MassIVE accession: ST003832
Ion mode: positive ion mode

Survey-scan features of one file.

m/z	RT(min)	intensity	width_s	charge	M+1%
193.143	8.13	4.6e4	27	-	-
391.065	8.13	4.4e4	12	-	-
124.087	8.16	4.8e5	68	-	-
158.154	8.16	1.9e5	101	-	-
444.150	8.16	1.1e5	9	-	-
189.051	8.16	1.1e5	25	-	-
236.150	8.16	8.6e4	15	-	-
361.124	8.16	7.5e4	15	-	-
224.113	8.16	7.1e4	16	-	-
228.099	8.16	7.0e4	27	-	-
336.073	8.16	7.0e4	6	-	-
168.077	8.16	6.6e4	19	-	-
137.079	8.16	6.3e4	18	-	-
253.111	8.16	5.6e4	55	-	-
170.118	8.16	4.9e4	54	-	-
371.315	8.16	4.8e4	58	-	-
237.196	8.16	4.6e4	42	-	-
167.045	8.18	4.2e5	12	-	-
247.129	8.18	4.0e5	18	1	13
137.035	8.18	3.2e5	13	-	-
331.044	8.18	9.3e4	9	-	-
177.088	8.18	8.8e4	16	-	-
786.598	8.18	8.7e4	33	-	-
347.088	8.18	8.6e4	10	-	-
377.099	8.18	6.0e4	25	-	-
255.107	8.18	5.7e4	7	-	-
423.182	8.18	5.2e4	10	-	-
178.123	8.21	1.7e5	47	-	-
414.104	8.21	1.4e5	22	-	-
272.134	8.21	5.8e4	18	-	-
227.055	8.21	5.4e4	13	-	-
144.096	8.21	5.1e4	15	-	-
498.126	8.21	4.8e4	7	-	-
326.088	8.23	2.1e5	13	-	-
279.118	8.23	1.9e5	16	-	-
472.168	8.23	1.9e5	12	-	-
390.113	8.23	1.8e5	15	-	-
138.079	8.23	1.2e5	15	-	-
171.029	8.23	9.3e4	19	-	-
378.083	8.23	8.7e4	16	-	-
361.208	8.23	7.8e4	16	-	-
273.108	8.23	7.3e4	15	-	-
407.098	8.23	5.5e4	9	-	-
230.066	8.23	5.4e4	27	-	-
175.090	8.23	4.3e4	9	-	-
178.071	8.26	2.9e5	12	-	-
232.081	8.26	2.1e5	38	-	-
438.158	8.26	1.2e5	12	-	-
462.141	8.26	1.1e5	12	-	-
216.050	8.26	9.0e4	12	-	-
321.092	8.26	8.4e4	21	-	-
410.041	8.26	7.9e4	12	-	-
260.076	8.26	7.6e4	21	-	-
328.104	8.26	7.6e4	10	-	-
440.119	8.26	7.1e4	57	-	-
228.123	8.26	6.8e4	34	-	-
200.040	8.26	6.7e4	13	-	-
241.067	8.26	6.2e4	21	-	-
292.066	8.26	5.6e4	12	-	-
428.132	8.26	5.3e4	6	-	-
413.122	8.26	5.3e4	9	-	-
479.131	8.26	4.6e4	16	-	-
203.103	8.28	3.5e5	18	-	-
214.071	8.28	2.3e5	15	-	-
441.118	8.28	2.2e5	19	-	-
265.103	8.28	1.9e5	25	-	-
115.039	8.28	1.6e5	29	-	-
407.040	8.28	1.2e5	7	-	-
213.016	8.28	1.1e5	7	-	-
163.071	8.28	1.1e5	50	-	-
212.104	8.28	1.1e5	19	-	-
119.034	8.28	1.0e5	22	-	-
189.040	8.28	9.5e4	22	-	-
231.061	8.28	8.0e4	28	-	-
369.094	8.28	8.0e4	15	-	-
242.087	8.28	7.7e4	19	-	-
362.071	8.28	7.4e4	32	-	-
212.176	8.28	6.6e4	13	-	-
311.028	8.28	6.0e4	6	-	-
186.076	8.31	5.3e5	10	-	-
319.009	8.31	4.5e5	13	-	-
442.117	8.31	4.3e5	15	1	15
98.984	8.31	4.3e5	12	-	-
332.063	8.31	4.2e5	15	-	-
413.062	8.31	3.9e5	15	1	14
305.110	8.31	3.1e5	10	-	-
337.019	8.31	2.7e5	15	-	-
227.102	8.31	2.7e5	25	-	-
336.092	8.31	2.5e5	18	-	-
245.113	8.31	2.4e5	24	-	-
256.263	8.31	2.3e5	26	-	-
279.071	8.31	2.2e5	21	-	-
140.071	8.31	2.1e5	10	-	-
390.084	8.31	2.0e5	9	-	-
294.081	8.31	2.0e5	29	-	-
235.062	8.31	1.8e5	16	-	-
248.076	8.31	1.8e5	32	-	-
328.087	8.31	1.4e5	16	-	-
458.076	8.31	1.4e5	10	-	-
411.104	8.31	1.3e5	13	-	-
280.070	8.31	1.3e5	15	-	-
382.115	8.31	1.3e5	18	-	-
340.104	8.31	1.3e5	12	-	-
224.076	8.31	1.2e5	31	-	-
129.035	8.31	1.2e5	13	-	-
408.106	8.31	1.1e5	12	-	-
140.011	8.31	1.1e5	10	-	-
412.066	8.31	1.1e5	16	-	-
356.118	8.31	1.1e5	13	-	-
472.240	8.31	1.1e5	16	-	-
788.614	8.31	1.0e5	44	-	-
155.011	8.31	9.5e4	12	-	-
188.055	8.31	9.0e4	29	-	-
438.103	8.31	9.0e4	22	-	-
235.080	8.31	8.8e4	46	-	-
160.061	8.31	8.7e4	22	-	-
488.070	8.31	8.4e4	10	-	-
476.087	8.31	8.1e4	7	-	-
334.982	8.31	8.0e4	9	-	-
761.586	8.31	8.0e4	38	-	-
429.022	8.31	8.0e4	9	-	-
481.043	8.31	7.9e4	10	-	-
265.080	8.31	7.8e4	24	-	-
187.041	8.31	7.7e4	12	-	-
259.092	8.31	7.7e4	12	-	-
455.046	8.31	7.6e4	9	-	-
393.100	8.31	6.9e4	10	-	-
239.066	8.31	6.7e4	9	-	-
164.144	8.31	6.2e4	60	-	-
325.092	8.31	5.9e4	10	-	-
142.086	8.31	5.6e4	24	-	-
113.107	8.31	5.1e4	54	-	-
417.113	8.31	4.8e4	9	-	-
295.051	8.33	3.7e5	13	1	16
263.057	8.33	1.8e5	16	-	-
386.109	8.33	1.4e5	16	-	-
285.013	8.33	1.4e5	16	-	-
254.069	8.33	8.2e4	13	-	-
326.125	8.33	7.6e4	16	-	-
352.055	8.33	7.2e4	10	-	-
154.071	8.33	6.8e4	9	-	-
339.120	8.33	6.4e4	12	-	-
303.036	8.33	5.0e4	10	-	-
414.996	8.33	4.8e4	12	-	-
234.065	8.33	4.7e4	9	-	-
128.071	8.33	4.7e4	42	-	-
336.075	8.35	1.4e5	22	1	37
189.056	8.35	6.1e4	6	-	-
142.050	8.35	4.4e4	13	-	-
202.071	8.38	1.3e5	24	-	-
181.008	8.38	1.1e5	16	-	-
463.031	8.38	9.1e4	12	-	-
153.066	8.38	6.8e4	13	-	-
471.113	8.38	6.1e4	10	-	-
282.070	8.38	5.0e4	12	-	-
472.110	8.40	2.4e5	15	-	-
333.092	8.40	1.9e5	15	-	-
349.087	8.40	1.8e5	21	-	-
446.074	8.40	1.6e5	22	-	-
666.132	8.40	1.4e5	13	-	-
225.090	8.40	1.2e5	21	-	-
216.087	8.40	1.1e5	22	-	-
399.129	8.40	8.9e4	25	-	-
463.046	8.40	7.3e4	18	-	-
313.102	8.40	4.9e4	19	-	-
400.125	8.43	3.5e5	27	-	-
189.196	8.43	2.9e5	43	-	-
447.072	8.43	2.8e5	19	-	-
235.092	8.43	2.0e5	18	-	-
200.017	8.43	1.5e5	28	-	-
366.139	8.43	1.4e5	26	-	-
201.087	8.43	1.3e5	21	-	-
298.076	8.43	1.3e5	21	-	-
190.071	8.43	1.1e5	21	-	-
244.081	8.43	9.8e4	18	-	-
324.034	8.43	7.9e4	13	-	-
223.092	8.43	6.8e4	34	-	-
162.040	8.45	3.6e5	27	-	-
332.075	8.45	3.2e5	15	-	-
325.031	8.45	2.8e5	27	-	-
354.084	8.45	2.3e5	24	-	-
318.027	8.45	1.7e5	18	-	-
230.006	8.45	1.7e5	15	-	-
266.087	8.45	1.6e5	24	-	-
410.129	8.45	1.5e5	37	-	-
255.058	8.45	1.2e5	10	-	-
305.097	8.45	1.1e5	53	-	-
295.113	8.45	1.1e5	18	-	-
72.044	8.45	6.6e4	31	-	-
208.082	8.45	6.1e4	21	-	-
268.102	8.48	4.1e5	25	-	-
160.024	8.48	3.7e5	29	-	-
231.097	8.48	3.0e5	16	-	-
248.016	8.48	2.6e5	10	-	-
376.065	8.48	2.3e5	12	-	-
319.063	8.48	2.3e5	12	-	-
192.087	8.48	2.1e5	15	-	-
346.124	8.48	1.9e5	9	-	-
372.094	8.48	1.1e5	15	-	-
358.054	8.48	9.5e4	10	-	-
